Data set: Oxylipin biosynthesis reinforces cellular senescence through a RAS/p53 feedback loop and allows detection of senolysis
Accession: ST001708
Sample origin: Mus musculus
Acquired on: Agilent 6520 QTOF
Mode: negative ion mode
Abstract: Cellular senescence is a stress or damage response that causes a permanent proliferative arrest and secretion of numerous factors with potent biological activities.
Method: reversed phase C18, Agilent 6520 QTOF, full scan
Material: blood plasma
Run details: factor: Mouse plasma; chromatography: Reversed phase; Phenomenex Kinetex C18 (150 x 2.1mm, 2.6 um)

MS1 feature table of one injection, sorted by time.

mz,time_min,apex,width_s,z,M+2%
751.582,28.40,1.3e3,8,-,-
903.702,28.40,1.3e3,9,-,-
931.633,28.40,1.3e3,9,-,-
514.891,28.40,1.2e3,12,-,-
549.509,28.42,1.9e3,16,-,-
591.543,28.42,1.7e3,12,-,-
645.568,28.42,1.2e3,8,-,-
179.139,28.42,1.2e3,11,-,-
925.708,28.42,1.1e3,6,-,-
721.589,28.42,1.0e3,7,-,-
939.703,28.42,9.2e2,9,-,-
983.719,28.42,7.6e2,9,-,-
167.139,28.43,1.4e3,30,-,-
729.584,28.45,2.3e3,15,-,-
755.557,28.45,2.3e3,15,-,-
763.639,28.45,2.2e3,12,-,-
981.725,28.45,1.4e3,14,-,-
373.201,28.45,1.4e3,12,-,-
1003.806,28.45,1.4e3,28,-,-
593.119,28.45,1.2e3,7,-,-
824.641,28.45,1.1e3,9,-,-
843.645,28.45,1.0e3,6,-,-
947.756,28.45,1.0e3,7,-,-
167.070,28.47,2.1e3,33,-,-
477.406,28.47,1.0e3,23,-,-
84.013,28.48,1.7e3,19,-,-
579.508,28.48,1.7e3,20,-,-
101.024,28.48,1.6e3,83,-,-
185.081,28.48,1.5e3,11,-,-
114.064,28.48,1.4e3,15,-,-
165.124,28.48,1.3e3,6,-,-
411.337,28.48,1.3e3,12,-,-
804.468,28.48,9.3e2,15,-,-
808.419,28.50,1.9e3,15,-,-
823.645,28.50,1.5e3,11,-,-
285.269,28.50,1.5e3,28,-,-
993.780,28.50,1.1e3,10,-,-
221.154,28.52,2.3e3,15,-,-
325.234,28.52,2.2e3,9,-,-
184.177,28.52,1.8e3,45,-,-
339.321,28.52,1.6e3,9,-,-
661.591,28.52,1.5e3,11,-,-
1055.932,28.53,2.0e3,38,-,-
675.626,28.53,2.0e3,39,-,-
1112.976,28.53,1.4e3,54,-,-
407.303,28.53,1.2e3,11,-,-
847.666,28.55,2.1e3,12,-,-
735.590,28.55,1.9e3,27,-,-
639.470,28.55,1.8e3,9,-,-
637.509,28.55,1.6e3,7,-,-
991.771,28.55,1.4e3,11,-,-
967.687,28.55,1.1e3,12,-,-
678.585,28.55,1.0e3,9,-,-
563.518,28.57,2.5e3,14,-,-
325.303,28.57,1.8e3,22,-,-
279.228,28.57,1.5e3,12,-,-
1055.902,28.57,1.4e3,9,-,-
139.106,28.58,2.4e3,10,-,-
330.290,28.58,1.8e3,35,-,-
109.029,28.58,1.6e3,79,-,-
282.251,28.58,1.3e3,24,-,-
93.032,28.58,1.3e3,24,-,-
98.034,28.58,1.1e3,13,-,-
693.343,28.60,2.1e3,22,-,-
823.630,28.60,2.0e3,15,-,-
779.617,28.60,1.9e3,16,-,-
865.645,28.60,1.6e3,8,-,-
523.402,28.60,1.6e3,12,-,-
734.642,28.60,1.5e3,13,-,-
963.737,28.60,1.5e3,20,-,-
875.714,28.60,1.5e3,6,-,-
721.574,28.60,1.4e3,14,-,-
425.316,28.60,1.4e3,9,-,-
837.639,28.60,1.4e3,9,-,-
877.716,28.60,1.4e3,8,-,-
825.629,28.62,1.6e3,14,-,-
709.591,28.62,1.5e3,16,-,-
715.590,28.62,1.5e3,10,-,-
493.447,28.63,2.2e3,9,-,-
466.443,28.63,1.8e3,19,-,-
680.606,28.65,2.1e3,10,-,-
873.689,28.65,1.9e3,21,-,-
861.567,28.65,1.9e3,8,-,-
821.625,28.65,1.8e3,6,-,-
936.581,28.65,1.8e3,27,-,-
623.506,28.65,1.8e3,6,-,-
751.574,28.65,1.8e3,7,-,-
797.591,28.65,1.7e3,9,-,-
979.749,28.65,1.6e3,7,-,-
227.126,28.65,1.6e3,11,-,-
705.604,28.65,1.6e3,25,-,-
921.716,28.65,1.4e3,12,-,-
957.716,28.65,1.4e3,10,-,-
951.692,28.65,1.4e3,9,-,-
893.700,28.65,1.3e3,13,-,-
285.269,28.65,1.1e3,17,-,-
1059.851,28.65,1.1e3,9,-,-
577.521,28.67,2.1e3,17,-,-
432.338,28.67,1.3e3,21,-,-
717.677,28.67,1.1e3,9,-,-
